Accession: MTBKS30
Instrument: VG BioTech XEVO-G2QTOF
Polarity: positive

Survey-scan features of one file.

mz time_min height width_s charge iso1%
282.605 6.87 8.6e2 3 - -
514.231 6.87 6.6e2 1 2 67
305.118 6.87 5.8e2 2 - -
497.209 6.87 5.1e2 2 - -
1237.636 6.87 5.0e2 1 1 52
526.228 6.87 1.2e3 5 - -
749.375 6.87 1.1e3 3 - -
281.150 6.87 7.8e2 1 - -
1245.608 6.87 7.0e2 1 - -
509.249 6.87 5.6e2 3 1 29
902.500 6.87 5.0e2 1 - -
397.223 6.87 4.1e2 1 - -
498.753 6.87 4.1e2 1 - -
515.729 6.88 1.2e3 3 1 45
939.509 6.88 1.1e3 2 - -
1000.480 6.88 1.1e3 1 - -
533.342 6.88 9.7e2 1 - -
996.506 6.88 7.6e2 1 - -
304.621 6.88 4.5e2 1 - -
1497.766 6.88 4.4e2 1 - -
509.259 6.88 4.0e2 2 1 41
1462.792 6.88 5.4e2 3 - -
751.382 6.88 5.1e2 1 - -
993.490 6.88 5.0e2 1 2 88
516.226 6.88 1.2e3 2 2 43
247.147 6.88 1.2e3 4 - -
974.448 6.88 1.1e3 1 - -
211.112 6.88 4.5e2 1 - -
125.059 6.88 4.0e2 1 - -
957.506 6.88 1.1e3 1 - -
1461.826 6.88 6.0e2 1 - -
994.023 6.88 4.7e2 1 - -
1000.983 6.89 1.0e3 1 - -
304.117 6.89 9.1e2 1 - -
530.311 6.89 7.0e2 2 - -
1244.640 6.89 5.2e2 1 - -
984.497 6.89 4.6e2 1 - -
1004.483 6.89 4.4e2 1 - -
990.557 6.89 9.8e2 2 - -
1245.118 6.89 9.7e2 3 1 67
397.214 6.89 7.3e2 2 - -
151.075 6.89 7.0e2 3 - -
637.329 6.89 5.3e2 1 - -
1020.582 6.89 4.5e2 1 - -
919.496 6.89 9.2e2 2 1 44
1245.105 6.89 9.1e2 1 1 71
514.231 6.89 7.4e2 2 2 59
1497.738 6.89 6.4e2 1 - -
1477.806 6.89 6.0e2 2 1 38
518.312 6.89 5.9e2 1 - -
901.493 6.89 5.6e2 2 - -
239.143 6.89 5.3e2 3 - -
497.721 6.89 4.6e2 2 - -
496.216 6.89 4.4e2 2 - -
993.504 6.89 9.4e2 3 - -
425.308 6.89 8.7e2 1 - -
285.174 6.89 8.2e2 3 - -
985.007 6.89 6.8e2 2 2 128
506.223 6.89 6.7e2 1 - -
1246.138 6.89 6.3e2 2 - -
1000.996 6.89 1.2e3 2 - -
996.515 6.90 9.2e2 3 - -
416.220 6.90 6.3e2 1 - -
1004.497 6.90 6.3e2 1 - -
901.478 6.90 5.8e2 2 - -
263.143 6.90 5.5e2 3 - -
397.227 6.90 4.5e2 1 - -
975.436 6.90 4.2e2 1 - -
992.515 6.90 9.1e2 1 2 128
506.245 6.90 8.0e2 1 - -
1003.970 6.90 6.4e2 1 - -
637.343 6.90 6.1e2 2 1 42
514.219 6.90 5.6e2 1 2 40
974.636 6.90 4.2e2 1 - -
939.528 6.90 1.1e3 2 - -
749.874 6.90 1.1e3 3 1 19
1014.479 6.90 6.2e2 1 - -
994.510 6.90 4.5e2 1 - -
95.085 6.90 4.4e2 2 - -
1018.609 6.90 1.2e3 1 - -
957.532 6.90 1.1e3 1 - -
741.886 6.90 5.5e2 2 - -
1461.760 6.90 5.1e2 1 - -
507.226 6.90 4.8e2 3 - -
126.099 6.90 8.9e2 4 - -
1497.762 6.90 4.3e2 1 - -
1003.991 6.91 9.2e2 2 - -
107.085 6.91 6.7e2 4 - -
1476.838 6.91 4.3e2 1 - -
1004.021 6.91 4.0e2 1 - -
1000.484 6.91 1.2e3 2 - -
516.230 6.91 1.1e3 4 2 41
124.083 6.91 7.7e2 3 - -
990.572 6.91 5.7e2 1 - -
986.026 6.91 5.1e2 1 1 31
984.515 6.91 4.7e2 2 2 120
285.103 6.91 4.5e2 3 - -
1245.627 6.91 1.0e3 3 1 45
957.540 6.91 8.2e2 1 - -
1244.617 6.91 8.1e2 3 - -
